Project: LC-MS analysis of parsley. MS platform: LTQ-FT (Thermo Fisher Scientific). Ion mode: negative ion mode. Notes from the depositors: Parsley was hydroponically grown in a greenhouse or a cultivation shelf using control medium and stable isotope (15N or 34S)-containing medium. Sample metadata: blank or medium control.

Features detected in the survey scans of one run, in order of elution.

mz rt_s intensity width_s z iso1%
401.182 6039 2.2e3 13 - -
551.396 6039 2.1e3 28 - -
495.442 6039 1.8e3 25 - -
245.104 6039 1.8e3 28 - -
519.258 6041 3.0e3 77 - -
531.249 6041 2.5e3 38 - -
706.454 6041 2.1e3 88 - -
455.268 6041 2.1e3 50 - -
637.542 6041 2.1e3 40 - -
716.614 6041 2.0e3 15 - -
387.203 6041 2.0e3 50 - -
403.198 6041 1.8e3 30 - -
369.302 6044 2.9e3 133 - -
521.261 6044 2.6e3 133 - -
345.156 6044 2.4e3 75 - -
513.343 6044 1.6e3 17 - -
793.513 6046 3.2e3 60 - -
527.396 6046 3.2e3 80 - -
430.217 6046 2.8e3 12 - -
520.092 6046 2.3e3 48 - -
787.447 6046 2.2e3 40 - -
315.145 6046 2.1e3 38 - -
779.517 6046 2.0e3 40 - -
818.518 6046 1.9e3 15 - -
727.501 6046 1.7e3 25 - -
619.334 6046 1.5e3 33 - -
539.432 6046 1.5e3 12 - -
431.230 6046 1.3e3 15 - -
777.468 6048 2.9e3 88 - -
641.464 6048 2.8e3 248 - -
681.553 6048 2.8e3 55 - -
705.574 6048 2.7e3 45 - -
579.303 6048 2.6e3 76 - -
480.815 6048 2.6e3 98 - -
593.355 6048 2.4e3 30 - -
653.464 6048 2.4e3 63 - -
391.198 6048 2.1e3 30 - -
446.242 6048 1.6e3 20 - -
411.312 6051 3.1e3 70 - -
609.559 6051 2.9e3 32 - -
381.033 6051 2.8e3 15 - -
409.333 6051 2.6e3 68 - -
441.281 6051 2.4e3 77 - -
511.365 6051 2.4e3 73 - -
497.422 6051 2.1e3 67 - -
711.505 6051 2.1e3 48 - -
623.451 6051 2.0e3 20 - -
523.364 6051 2.0e3 60 - -
443.263 6051 1.9e3 25 - -
653.427 6051 1.7e3 30 - -
502.269 6053 3.0e3 66 - -
481.354 6053 3.0e3 56 - -
439.343 6053 3.0e3 148 - -
441.263 6053 2.6e3 175 - -
311.169 6053 2.5e3 93 - -
679.589 6053 2.5e3 53 - -
699.506 6053 2.4e3 40 - -
609.474 6053 2.4e3 27 - -
299.187 6053 1.9e3 53 - -
637.469 6053 1.8e3 33 - -
273.098 6053 1.8e3 25 - -
811.474 6053 1.8e3 32 - -
579.427 6053 1.8e3 17 - -
399.276 6056 3.0e3 25 - -
785.505 6056 2.4e3 45 - -
655.480 6056 2.3e3 55 - -
394.641 6056 2.2e3 13 - -
483.333 6056 2.1e3 77 - -
329.161 6056 2.0e3 95 - -
271.119 6056 2.0e3 22 - -
579.537 6056 2.0e3 15 - -
415.234 6056 1.7e3 10 - -
1118.879 6058 2.8e3 60 - -
430.215 6058 2.7e3 35 - -
976.948 6058 2.5e3 71 - -
627.412 6058 2.2e3 27 - -
701.557 6058 1.9e3 10 - -
445.209 6058 1.9e3 75 - -
665.574 6058 1.8e3 25 - -
507.479 6061 3.1e3 137 - -
334.847 6061 3.0e3 12 - -
523.277 6061 2.2e3 55 - -
607.531 6061 2.1e3 52 - -
926.951 6063 3.0e3 98 - -
541.251 6063 2.9e3 65 - -
844.095 6063 2.6e3 100 - -
709.539 6063 2.4e3 25 - -
757.522 6063 2.4e3 25 - -
657.457 6063 2.2e3 22 - -
594.963 6063 2.2e3 50 - -
437.364 6063 2.0e3 55 - -
553.376 6063 1.8e3 32 - -
551.272 6063 1.4e3 15 - -
585.365 6066 2.8e3 22 - -
595.458 6066 2.7e3 50 - -
611.417 6066 2.5e3 70 - -
721.636 6066 2.5e3 40 - -
627.448 6066 2.3e3 47 - -
685.454 6066 1.8e3 25 - -
389.182 6068 3.2e3 42 - -
